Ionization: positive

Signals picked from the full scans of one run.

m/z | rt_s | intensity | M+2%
137.971 | 848 | 9.6e0 | -
102.509 | 848 | 4.1e0 | -
223.991 | 849 | 3.3e1 | -
279.236 | 849 | 1.2e1 | -
125.968 | 849 | 8.1e0 | -
110.019 | 849 | 3.0e1 | -
108.023 | 849 | 6.1e0 | -
466.268 | 850 | 1.8e1 | -
256.919 | 850 | 1.4e1 | -
539.191 | 850 | 2.1e1 | -
102.130 | 850 | 8.1e0 | -
241.887 | 851 | 2.9e1 | -
103.959 | 851 | 5.1e0 | -
271.099 | 851 | 8.1e0 | -
125.973 | 851 | 7.1e0 | -
562.529 | 851 | 4.1e0 | -
156.993 | 852 | 1.6e1 | -
101.508 | 852 | 1.5e1 | -
399.304 | 852 | 8.1e0 | -
153.982 | 852 | 4.1e0 | -
399.316 | 853 | 7.1e0 | -
131.533 | 853 | 3.0e0 | -
494.480 | 853 | 6.1e0 | -
142.987 | 854 | 1.7e1 | -
541.184 | 854 | 1.4e1 | -
117.964 | 854 | 1.0e1 | -
578.575 | 854 | 7.1e0 | -
715.198 | 855 | 5.1e0 | -
270.096 | 855 | 1.7e1 | -
141.958 | 856 | 2.7e1 | -
144.979 | 856 | 1.8e1 | -
113.517 | 856 | 8.0e0 | -
112.112 | 856 | 7.1e0 | -
101.072 | 856 | 2.0e1 | -
137.965 | 856 | 1.4e1 | -
101.009 | 856 | 1.1e1 | -
108.964 | 856 | 4.1e0 | -
245.879 | 857 | 2.6e1 | -
125.974 | 857 | 1.1e1 | -
101.965 | 857 | 6.1e0 | -
539.191 | 857 | 2.5e1 | -
448.264 | 857 | 2.3e1 | -
614.470 | 857 | 1.4e1 | -
101.006 | 858 | 8.1e0 | -
270.104 | 858 | 1.6e1 | -
291.898 | 858 | 7.1e0 | -
145.959 | 859 | 2.7e1 | -
186.000 | 859 | 9.1e0 | -
526.436 | 860 | 1.3e1 | -
125.970 | 860 | 1.0e1 | -
100.954 | 860 | 5.1e0 | -
165.990 | 860 | 2.0e1 | -
117.963 | 860 | 1.1e1 | -
408.373 | 860 | 1.1e1 | -
270.603 | 860 | 7.1e0 | -
142.991 | 861 | 2.8e1 | -
241.890 | 861 | 2.5e1 | -
582.631 | 861 | 4.1e0 | -
110.021 | 861 | 2.5e1 | -
452.400 | 861 | 1.1e1 | -
101.075 | 862 | 1.6e1 | -
552.572 | 862 | 4.1e0 | -
588.546 | 862 | 4.1e0 | -
101.008 | 862 | 1.0e1 | -
182.193 | 862 | 8.1e0 | -
149.020 | 862 | 5.1e0 | -
145.964 | 863 | 3.2e1 | -
115.967 | 863 | 3.2e1 | -
113.964 | 863 | 1.7e1 | -
421.346 | 863 | 6.1e0 | -
186.982 | 864 | 3.7e1 | -
467.272 | 864 | 1.4e1 | -
631.588 | 864 | 3.0e0 | -
114.021 | 865 | 7.1e0 | -
195.993 | 865 | 5.1e0 | -
468.475 | 865 | 5.1e0 | -
102.130 | 865 | 1.2e1 | -
355.280 | 865 | 8.1e0 | -
103.956 | 865 | 7.9e0 | -
100.013 | 866 | 2.2e1 | -
110.519 | 866 | 4.1e0 | -
575.401 | 866 | 4.1e0 | -
531.402 | 866 | 7.1e0 | -
564.554 | 866 | 7.1e0 | -
114.017 | 867 | 1.6e1 | -
619.445 | 867 | 5.2e0 | -
568.569 | 867 | 4.1e0 | -
113.962 | 867 | 1.1e1 | -
130.967 | 867 | 5.1e0 | -
466.276 | 868 | 2.3e1 | -
154.980 | 868 | 1.1e1 | -
273.163 | 868 | 6.1e0 | -
101.071 | 868 | 2.4e1 | -
271.104 | 868 | 8.1e0 | -
178.992 | 869 | 1.3e1 | -
484.498 | 869 | 7.1e0 | -
578.200 | 869 | 6.1e0 | -
110.019 | 869 | 2.0e1 | -
117.966 | 870 | 1.1e1 | -
543.186 | 870 | 7.1e0 | -
522.513 | 870 | 6.1e0 | -
270.096 | 870 | 1.7e1 | -
215.889 | 870 | 4.6e0 | -
291.894 | 870 | 4.1e0 | -
109.522 | 871 | 8.1e0 | -
466.412 | 871 | 6.8e0 | -
246.870 | 871 | 6.1e0 | -
145.961 | 872 | 3.0e1 | -
506.482 | 872 | 1.0e1 | -
620.577 | 872 | 8.1e0 | -
610.619 | 872 | 7.1e0 | -
520.482 | 872 | 7.1e0 | -
313.275 | 873 | 2.9e1 | -
482.489 | 873 | 7.1e0 | -
270.100 | 874 | 1.6e1 | -
241.894 | 874 | 2.6e1 | -
101.510 | 874 | 1.4e1 | -
165.988 | 875 | 1.7e1 | -
138.979 | 875 | 1.3e1 | -
554.564 | 875 | 8.1e0 | -
144.987 | 875 | 1.3e1 | -
338.340 | 875 | 1.2e1 | -
291.887 | 875 | 9.6e0 | -
526.423 | 875 | 8.1e0 | -
540.214 | 875 | 5.9e0 | -
103.961 | 876 | 7.1e0 | -
272.888 | 876 | 8.1e0 | -
576.549 | 876 | 7.1e0 | -
145.957 | 877 | 2.6e1 | -
154.964 | 877 | 8.9e0 | -
108.023 | 877 | 4.1e0 | -
467.267 | 878 | 1.3e1 | -
492.465 | 878 | 7.8e0 | -
109.519 | 878 | 7.1e0 | -
288.898 | 878 | 4.1e0 | -
112.963 | 878 | 7.7e0 | -
245.884 | 879 | 3.0e1 | -
642.604 | 879 | 7.1e0 | -
128.950 | 879 | 6.1e0 | -
619.438 | 879 | 5.1e0 | -
535.510 | 879 | 5.1e0 | -
650.669 | 879 | 4.1e0 | -
256.918 | 879 | 1.9e1 | -
158.986 | 880 | 9.2e0 | -
111.983 | 880 | 7.1e0 | -
540.186 | 880 | 8.1e0 | -
286.907 | 881 | 2.3e1 | -
443.330 | 881 | 1.3e1 | -
522.496 | 881 | 1.0e1 | -
927.242 | 881 | 5.1e0 | -
654.323 | 881 | 1.5e1 | -
466.444 | 881 | 1.2e1 | -
592.579 | 881 | 1.1e1 | -
273.176 | 882 | 6.1e0 | -
270.601 | 882 | 5.1e0 | -
146.982 | 882 | 1.1e1 | -
564.549 | 882 | 1.1e1 | -
244.883 | 883 | 1.2e1 | -
466.281 | 883 | 1.5e1 | -
117.964 | 883 | 9.1e0 | -
149.020 | 883 | 5.1e0 | -
639.135 | 884 | 1.0e1 | -
454.440 | 884 | 6.1e0 | -
481.450 | 884 | 6.1e0 | -
142.990 | 885 | 2.3e1 | -
167.990 | 885 | 7.1e0 | -
115.964 | 885 | 2.8e1 | -
101.506 | 885 | 1.4e1 | -
102.130 | 885 | 1.1e1 | -
100.014 | 886 | 2.1e1 | -
532.480 | 886 | 1.2e1 | -
165.993 | 886 | 2.1e1 | -
505.261 | 886 | 2.1e1 | -
539.201 | 886 | 2.1e1 | -
538.538 | 886 | 1.2e1 | -
506.483 | 887 | 9.7e0 | -
502.440 | 887 | 4.1e0 | -
101.012 | 887 | 1.3e1 | -
241.893 | 888 | 3.0e1 | -
137.963 | 888 | 1.3e1 | -
125.975 | 888 | 9.9e0 | -
102.128 | 889 | 1.2e1 | -
466.273 | 889 | 1.2e1 | -
101.967 | 889 | 9.8e0 | -
458.745 | 889 | 6.1e0 | -
562.543 | 890 | 1.0e1 | -
574.531 | 890 | 1.0e1 | -
467.269 | 890 | 7.1e0 | -
112.963 | 890 | 5.1e0 | -
630.588 | 890 | 7.1e0 | -
566.579 | 891 | 1.5e1 | -
117.964 | 891 | 1.3e1 | -
535.488 | 891 | 6.1e0 | -
302.990 | 891 | 5.7e0 | -
651.659 | 891 | 5.1e0 | -
618.611 | 891 | 1.3e1 | -
609.613 | 891 | 8.1e0 | -
539.572 | 892 | 4.1e0 | -
103.954 | 892 | 4.1e0 | -
102.131 | 892 | 1.6e1 | -
